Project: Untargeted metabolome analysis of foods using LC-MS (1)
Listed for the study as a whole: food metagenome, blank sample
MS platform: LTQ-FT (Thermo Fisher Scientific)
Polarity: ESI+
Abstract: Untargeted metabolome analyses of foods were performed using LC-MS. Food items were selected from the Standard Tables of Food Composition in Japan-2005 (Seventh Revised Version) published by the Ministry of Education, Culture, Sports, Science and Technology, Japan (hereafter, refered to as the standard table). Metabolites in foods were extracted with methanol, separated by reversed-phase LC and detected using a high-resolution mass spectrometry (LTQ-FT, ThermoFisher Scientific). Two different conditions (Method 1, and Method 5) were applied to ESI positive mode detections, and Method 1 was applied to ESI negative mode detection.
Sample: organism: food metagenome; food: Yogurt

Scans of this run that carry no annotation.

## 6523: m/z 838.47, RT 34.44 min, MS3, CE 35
#1 437.333/37
#2 551.338/83
#3 608.446/42
#4 652.512/30
#5 802.456/124
#6 803.566/94
#7 820.478/999
#8 821.497/361

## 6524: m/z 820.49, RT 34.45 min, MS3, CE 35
#1 340.367/40
#2 437.187/52
#3 551.384/138
#4 569.377/49
#5 620.077/62
#6 634.499/179
#7 703.133/104
#8 707.517/57
#9 721.288/40
#10 775.383/81
#11 785.123/136
#12 792.499/70
#13 802.379/999
#14 803.450/533

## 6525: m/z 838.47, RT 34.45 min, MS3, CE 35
#1 437.322/47
#2 551.390/70
#3 794.497/31
#4 802.371/133
#5 803.533/85
#6 810.680/41
#7 820.504/999
#8 821.514/336

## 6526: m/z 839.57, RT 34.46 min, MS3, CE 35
#1 423.374/37
#2 437.297/56
#3 551.539/42
#4 552.566/48
#5 777.542/45
#6 778.481/34
#7 803.292/163
#8 804.541/185
#9 811.564/41
#10 821.454/999
#11 822.503/365

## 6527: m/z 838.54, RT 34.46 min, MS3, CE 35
#1 437.026/34
#2 551.533/89
#3 634.626/32
#4 725.566/53
#5 739.514/39
#6 777.324/48
#7 791.311/34
#8 793.593/33
#9 794.511/32
#10 802.516/116
#11 803.484/103
#12 810.270/46
#13 820.454/999
#14 821.523/361

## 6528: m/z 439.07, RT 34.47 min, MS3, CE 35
#1 207.154/142
#2 224.200/71
#3 322.317/65
#4 409.205/83
#5 409.893/33
#6 416.196/51
#7 421.428/111
#8 422.283/45
#9 423.893/57
#10 425.007/74
#11 429.797/258
#12 430.415/999
#13 431.417/32

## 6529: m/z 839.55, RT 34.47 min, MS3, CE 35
#1 537.383/234
#2 589.426/80
#3 606.455/260
#4 609.441/84
#5 624.421/999
#6 627.502/136
#7 643.570/372
#8 726.550/121
#9 740.664/75
#10 786.479/188
#11 804.521/99
#12 811.597/226
#13 821.583/871
#14 822.618/226

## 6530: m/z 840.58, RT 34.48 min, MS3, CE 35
#1 538.408/251
#2 606.429/207
#3 607.573/298
#4 610.592/233
#5 624.429/219
#6 625.459/882
#7 643.574/375
#8 644.564/601
#9 727.548/223
#10 804.714/166
#11 812.560/378
#12 821.835/374
#13 822.590/999
#14 823.651/284

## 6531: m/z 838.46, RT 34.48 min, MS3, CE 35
#1 437.218/41
#2 638.230/42
#3 652.437/30
#4 794.448/42
#5 802.506/120
#6 803.576/54
#7 808.474/37
#8 810.546/49
#9 820.460/999
#10 821.543/338

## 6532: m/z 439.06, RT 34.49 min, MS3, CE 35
#1 207.243/117
#2 373.926/31
#3 399.122/47
#4 409.737/40
#5 415.134/51
#6 421.524/101
#7 422.469/52
#8 423.698/72
#9 424.463/53
#10 426.368/37
#11 430.220/999
#12 430.952/511

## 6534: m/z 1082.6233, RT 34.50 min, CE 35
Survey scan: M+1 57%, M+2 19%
#1 512.285/42
#2 530.486/49
#3 537.426/54
#4 553.451/45
#5 624.484/127
#6 625.537/64
#7 643.491/324
#8 811.532/48
#9 821.502/114
#10 839.583/999
#11 867.639/50
#12 1047.641/37
#13 1064.621/76
#14 1065.621/79

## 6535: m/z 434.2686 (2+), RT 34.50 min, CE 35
#1 216.188/36
#2 244.203/649
#3 329.309/96
#4 369.288/58
#5 393.134/80
#6 410.339/159
#7 428.393/200
#8 553.529/36
#9 624.406/999
#10 652.423/97

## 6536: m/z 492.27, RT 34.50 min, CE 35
#1 203.064/32
#2 382.363/73
#3 429.974/38
#4 434.085/252
#5 439.021/999
#6 447.969/866
#7 451.307/58
#8 456.988/54
#9 469.310/55

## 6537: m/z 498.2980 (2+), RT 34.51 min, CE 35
#1 244.133/396
#2 440.270/114
#3 489.441/999
#4 539.459/67
#5 556.476/106
#6 734.719/183
#7 735.559/424
#8 736.604/55
#9 752.481/848
#10 753.587/115

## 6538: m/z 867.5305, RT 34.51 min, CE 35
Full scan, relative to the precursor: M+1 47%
#1 244.189/58
#2 409.190/36
#3 428.393/44
#4 440.267/212
#5 525.447/45
#6 537.567/39
#7 553.409/65
#8 565.531/137
#9 596.405/82
#10 606.480/135
#11 624.437/999
#12 721.592/58
#13 849.557/45
#14 850.594/108

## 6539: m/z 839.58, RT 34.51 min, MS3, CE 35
#1 537.588/169
#2 606.405/163
#3 624.429/559
#4 625.478/70
#5 626.823/90
#6 627.693/81
#7 629.564/84
#8 643.544/664
#9 726.422/73
#10 740.577/109
#11 804.657/119
#12 811.463/330
#13 821.489/999
#14 822.480/132

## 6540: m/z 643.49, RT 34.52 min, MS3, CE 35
#1 341.161/57
#2 396.148/88
#3 398.278/52
#4 428.340/318
#5 479.122/44
#6 512.471/398
#7 515.402/63
#8 544.456/113
#9 590.465/91
#10 607.332/90
#11 608.494/196
#12 615.525/144
#13 625.405/999
#14 626.602/172

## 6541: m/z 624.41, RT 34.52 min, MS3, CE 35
#1 395.331/56
#2 428.394/71
#3 478.122/60
#4 493.335/67
#5 496.432/67
#6 511.502/106
#7 525.395/276
#8 537.428/145
#9 565.433/316
#10 588.380/112
#11 589.359/95
#12 596.530/266
#13 606.451/999
#14 607.485/77

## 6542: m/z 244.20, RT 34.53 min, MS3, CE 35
#1 130.030/133
#2 146.948/999
#3 226.089/106
#4 227.078/891

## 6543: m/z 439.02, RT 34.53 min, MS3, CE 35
#1 207.153/119
#2 409.403/108
#3 421.803/107
#4 423.800/36
#5 425.492/31
#6 430.209/999
#7 430.943/239

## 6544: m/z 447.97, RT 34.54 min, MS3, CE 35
#1 304.318/41
#2 391.415/35
#3 416.670/52
#4 418.294/47
#5 423.407/49
#6 424.694/87
#7 425.301/61
#8 426.303/30
#9 429.940/33
#10 430.743/34
#11 433.824/114
#12 439.130/999
#13 439.840/210

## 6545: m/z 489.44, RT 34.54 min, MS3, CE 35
#1 244.125/999
#2 366.918/62
#3 368.219/49
#4 402.421/128
#5 407.406/69
#6 416.582/142
#7 425.244/82
#8 440.361/143
#9 480.402/69
#10 481.241/91

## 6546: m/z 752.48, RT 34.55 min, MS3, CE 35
#1 522.440/69
#2 537.402/99
#3 717.497/96
#4 734.563/865
#5 735.480/999

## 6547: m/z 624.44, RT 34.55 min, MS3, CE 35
#1 409.244/91
#2 412.427/158
#3 428.378/103
#4 493.410/87
#5 496.546/57
#6 511.567/52
#7 525.406/235
#8 537.561/79
#9 565.509/219
#10 588.483/86
#11 589.488/43
#12 596.542/215
#13 606.477/999
#14 607.517/89

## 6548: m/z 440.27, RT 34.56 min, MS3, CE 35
#1 244.178/999

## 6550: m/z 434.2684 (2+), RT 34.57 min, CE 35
#1 216.093/33
#2 227.074/38
#3 244.143/631
#4 329.314/108
#5 369.251/47
#6 393.461/63
#7 410.328/187
#8 428.392/205
#9 525.386/33
#10 553.313/47
#11 624.487/999
#12 625.541/43
#13 652.383/71

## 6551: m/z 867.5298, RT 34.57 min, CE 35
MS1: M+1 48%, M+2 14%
#1 244.094/53
#2 428.363/40
#3 440.254/199
#4 525.403/53
#5 537.368/53
#6 547.471/32
#7 553.364/75
#8 565.526/112
#9 596.386/86
#10 606.456/143
#11 624.436/999
#12 721.545/64
#13 849.668/68
#14 850.658/87

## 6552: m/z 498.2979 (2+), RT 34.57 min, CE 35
#1 244.110/393
#2 425.329/50
#3 440.342/114
#4 480.692/34
#5 489.415/999
#6 539.381/70
#7 556.390/89
#8 734.629/119
#9 735.508/419
#10 736.574/43
#11 752.516/903
#12 753.532/96

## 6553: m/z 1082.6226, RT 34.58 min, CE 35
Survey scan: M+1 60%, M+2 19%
#1 512.452/39
#2 537.466/42
#3 553.348/49
#4 624.418/124
#5 625.469/59
#6 643.471/309
#7 740.486/34
#8 811.543/52
#9 821.536/117
#10 839.519/999
#11 867.572/38
#12 936.620/51
#13 1064.659/60
#14 1065.756/75

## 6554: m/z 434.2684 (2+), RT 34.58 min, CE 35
#1 216.202/47
#2 244.116/781
#3 245.202/52
#4 329.291/100
#5 369.292/33
#6 393.304/66
#7 410.357/103
#8 411.263/57
#9 428.372/432
#10 553.491/47
#11 624.470/999
#12 625.454/285
#13 652.348/88
#14 721.553/39
